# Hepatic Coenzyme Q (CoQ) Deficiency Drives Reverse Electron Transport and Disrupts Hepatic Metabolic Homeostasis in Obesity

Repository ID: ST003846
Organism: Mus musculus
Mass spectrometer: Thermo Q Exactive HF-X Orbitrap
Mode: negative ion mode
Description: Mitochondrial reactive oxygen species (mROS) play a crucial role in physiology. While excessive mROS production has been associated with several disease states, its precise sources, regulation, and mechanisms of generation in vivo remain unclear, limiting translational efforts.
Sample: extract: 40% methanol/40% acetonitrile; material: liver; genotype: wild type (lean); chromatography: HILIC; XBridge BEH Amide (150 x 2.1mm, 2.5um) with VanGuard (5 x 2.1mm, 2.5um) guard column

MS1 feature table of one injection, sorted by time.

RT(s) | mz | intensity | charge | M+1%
932 | 238.870 | 3.0e4 | - | -
932 | 350.861 | 2.7e4 | - | -
932 | 351.869 | 2.6e4 | - | -
932 | 187.906 | 2.4e4 | - | -
932 | 274.891 | 2.2e4 | - | -
932 | 178.903 | 2.2e4 | - | -
932 | 141.921 | 2.1e4 | - | -
932 | 358.944 | 2.0e4 | - | -
932 | 352.857 | 1.9e4 | - | -
932 | 176.895 | 1.9e4 | - | -
932 | 463.012 | 1.9e4 | - | -
932 | 538.998 | 1.7e4 | - | -
932 | 314.931 | 1.4e4 | - | -
932 | 236.949 | 1.3e4 | - | -
934 | 78.959 | 1.3e5 | - | -
934 | 191.020 | 7.5e4 | - | -
934 | 276.941 | 3.2e4 | - | -
934 | 75.009 | 2.2e4 | - | -
935 | 141.048 | 1.3e4 | - | -
938 | 278.001 | 2.6e4 | - | -
938 | 214.969 | 2.0e4 | - | -
938 | 434.932 | 1.5e4 | - | -
939 | 172.916 | 2.7e4 | - | -
939 | 352.929 | 2.3e4 | - | -
939 | 174.947 | 2.3e4 | - | -
939 | 173.041 | 1.6e4 | - | -
941 | 174.962 | 1.4e5 | - | -
941 | 197.994 | 1.1e5 | 1 | 11
941 | 100.986 | 1.1e5 | - | -
941 | 198.991 | 8.0e4 | - | -
941 | 227.005 | 7.9e4 | - | -
941 | 156.001 | 6.9e4 | - | -
941 | 221.031 | 6.4e4 | - | -
941 | 257.016 | 4.7e4 | - | -
941 | 172.999 | 3.9e4 | - | -
941 | 136.991 | 3.6e4 | - | -
941 | 156.005 | 2.7e4 | - | -
941 | 328.984 | 2.6e4 | - | -
941 | 184.994 | 2.6e4 | - | -
941 | 221.082 | 2.6e4 | - | -
